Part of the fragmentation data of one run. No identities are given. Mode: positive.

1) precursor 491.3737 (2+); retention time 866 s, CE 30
> 25 %: 117.0910; 175.1329; 233.1749 | 5–25 %: 87.0442; 99.0802; 101.0596; 115.0753; 204.1542; 252.2687; 262.1956; 291.2176; 349.2578; 474.3457; 732.5421

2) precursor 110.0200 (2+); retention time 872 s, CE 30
> 25 %: 52.3349; 62.1724; 66.7837; 67.2481; 67.9540; 69.6479; 69.6511; 97.4261; 120.7834; 158.3194

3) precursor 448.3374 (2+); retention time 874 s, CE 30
> 25 %: 71.0861; 85.1014; 89.0598; 133.0859 | 5–25 %: 67.9666; 87.0442; 99.1169; 117.0911; 141.1639; 177.1121; 547.3322; 564.3603; 605.3750; 622.4023

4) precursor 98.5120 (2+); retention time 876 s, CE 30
> 25 %: 55.0547; 56.9428; 57.9354; 67.8840; 67.8881; 68.8091; 72.9376; 122.0395; 195.6990 | 5–25 %: 50.7898; 52.8341; 62.6658; 68.4901; 73.8370

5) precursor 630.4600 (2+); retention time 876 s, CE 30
> 25 %: 87.0441; 89.0598; 101.0597; 115.0753; 117.0909; 133.0858; 175.1329; 233.1749 | 5–25 %: 99.0804; 100.1121; 157.1223; 836.5893; 894.6360; 952.6802

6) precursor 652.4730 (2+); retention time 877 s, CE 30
> 25 %: 115.0754; 117.0909; 133.0858; 175.1328 | 5–25 %: 97.0646; 99.0804; 101.0596; 110.0364; 157.1222; 177.1123; 193.0493; 233.1749; 237.0758; 283.1753

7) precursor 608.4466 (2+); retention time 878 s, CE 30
> 25 %: 89.0597; 115.0753; 117.0909; 175.1329; 233.1747 | 5–25 %: 87.0442; 99.0803; 101.0597; 133.0859; 291.2172; 792.5701; 850.6120; 908.6568; 966.6938

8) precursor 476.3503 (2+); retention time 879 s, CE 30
> 25 %: 87.0442; 117.0911; 175.1331 | 5–25 %: 67.8927; 71.0861; 85.1013; 89.0598; 99.0805; 101.0962; 115.0754; 133.0856; 233.1748; 291.2163; 702.4976

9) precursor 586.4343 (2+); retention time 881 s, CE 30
> 25 %: 87.0442; 115.0755; 117.0910; 175.1330; 233.1747 | 5–25 %: 89.0599; 99.0806; 101.0597; 133.0860; 157.1225; 291.2175; 586.4319; 806.5838; 864.6216

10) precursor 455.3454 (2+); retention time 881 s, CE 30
> 25 %: 71.0861; 85.1014; 87.0441; 89.0598; 97.4222; 133.0859 | 5–25 %: 99.1170; 117.0911; 141.1639; 177.1121; 368.2412; 619.3895; 636.4182; 694.4579

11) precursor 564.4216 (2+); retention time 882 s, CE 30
> 25 %: 115.0754; 117.0910; 175.1328; 233.1749 | 5–25 %: 87.0441; 89.0598; 99.0804; 101.0598; 133.0857; 264.2686; 291.2169; 407.3009; 762.5539; 820.6011

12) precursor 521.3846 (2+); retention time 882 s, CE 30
> 25 %: 85.1014; 89.0598; 133.0861; 264.2688; 265.2723 | 5–25 %: 87.0443; 117.0910; 177.1121; 236.2386; 252.2683; 282.2796; 283.2824; 710.4529; 768.4972

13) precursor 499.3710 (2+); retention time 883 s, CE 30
> 25 %: 71.0861; 85.1014; 87.0443; 89.0598; 117.0910; 133.0859; 666.4285; 724.4711 | 5–25 %: 99.1168; 141.1638; 177.1120; 649.4001; 725.4705; 782.5128

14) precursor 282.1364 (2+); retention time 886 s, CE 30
> 25 %: 222.1156; 241.1231; 243.1205; 252.1259; 252.6278 | 5–25 %: 68.0685; 222.6184; 229.1232; 231.1203; 241.6252; 242.1303; 243.6214; 264.1259; 282.1355

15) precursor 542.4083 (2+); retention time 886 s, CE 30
> 25 %: 117.0911; 175.1331; 233.1749 | 5–25 %: 85.1015; 87.0442; 89.0598; 99.0806; 101.0600; 115.0754; 133.0860; 291.2170; 407.3009; 524.5039; 776.5704

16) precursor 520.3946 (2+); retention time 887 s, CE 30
> 25 %: 117.0910; 175.1330; 264.2688 | 5–25 %: 87.0442; 99.0806; 108.0858; 115.0755; 233.1750; 236.2374; 252.2687; 282.2784; 291.2169 | ≤ 5 %: 265.2723; 349.2598

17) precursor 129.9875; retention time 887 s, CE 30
> 25 %: 67.8919; 97.4225 | 5–25 %: 52.8528; 68.6344

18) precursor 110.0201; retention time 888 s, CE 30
> 25 %: 62.6363; 72.4320; 78.5010; 97.4258; 99.3161; 102.1285

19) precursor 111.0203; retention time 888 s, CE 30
> 25 %: 57.0077; 59.1323; 61.7664; 62.6473; 69.4534; 69.8193; 71.5916

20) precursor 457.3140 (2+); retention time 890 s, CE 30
> 25 %: 457.3124 | 5–25 %: 411.3612 | ≤ 5 %: 68.4150; 81.0700; 95.0854; 97.4230; 109.1011; 119.0862; 121.1003; 135.1169; 163.1482; 191.1791; 203.1792; 439.3555

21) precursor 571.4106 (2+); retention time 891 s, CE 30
> 25 %: 87.0442; 117.0912 | 5–25 %: 85.1013; 89.0599; 97.4264; 101.0599; 101.0961; 115.0755; 133.0860; 141.1644; 175.1330; 203.1285; 233.1743; 237.0763

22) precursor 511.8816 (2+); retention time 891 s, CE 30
> 25 %: 87.0442; 115.0756; 117.0910; 175.1332; 233.1752 | 5–25 %: 71.0862; 85.1015; 89.0598; 99.0806; 101.0600; 108.0859; 133.0863; 291.2166; 495.3880

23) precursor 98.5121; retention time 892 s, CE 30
> 25 %: 67.8967; 67.9007; 72.9377; 81.0702

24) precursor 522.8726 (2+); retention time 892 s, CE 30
> 25 %: 81.0314; 117.0909; 175.1328; 186.1234; 215.1442; 679.4588; 737.5062; 795.5453; 853.5798 | 5–25 %: 85.1014; 115.0754; 233.1751; 389.2510; 621.4176

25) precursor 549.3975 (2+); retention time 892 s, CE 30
> 25 %: 87.0442 | 5–25 %: 89.0597; 97.4250; 115.0753; 117.0909; 175.1329; 203.1279; 233.1750 | ≤ 5 %: 88.0475; 99.0804; 157.1222; 223.1566; 407.3015; 873.3086

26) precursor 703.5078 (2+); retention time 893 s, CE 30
> 25 %: 115.0755; 117.0911; 133.0860; 175.1331 | 5–25 %: 99.0805; 101.0596; 110.0363; 157.1224; 177.1118; 184.0730; 193.0495; 233.1752; 291.2169; 703.4977

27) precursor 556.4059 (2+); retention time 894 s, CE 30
> 25 %: 87.0442; 89.0598; 115.0754; 117.0911; 131.0703; 175.1331; 233.1753; 283.2628 | 5–25 %: 85.1015; 99.0805; 133.0859; 291.2156; 300.2904; 349.2577

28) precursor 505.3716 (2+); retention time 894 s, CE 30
> 25 %: 87.0441; 101.0598; 117.0910; 175.1329; 233.1753 | 5–25 %: 99.0805; 101.0962; 115.0756; 150.4273; 291.2167; 349.2599; 407.3005; 760.5471; 818.5795

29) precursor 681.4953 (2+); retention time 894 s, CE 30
> 25 %: 115.0754; 117.0910; 133.0860; 175.1331; 233.1750 | 5–25 %: 99.0805; 101.0597; 110.0363; 157.1225; 177.1122; 193.0496; 206.0579; 681.4939; 996.7095

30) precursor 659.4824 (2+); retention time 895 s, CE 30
> 25 %: 115.0754; 117.0910; 133.0859; 175.1329; 233.1745 | 5–25 %: 99.0806; 101.0597; 110.0360; 157.1220; 177.1123; 193.0493; 291.2167; 952.6707; 1010.7071

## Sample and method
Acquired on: Thermo Scientific Q Exactive Plus
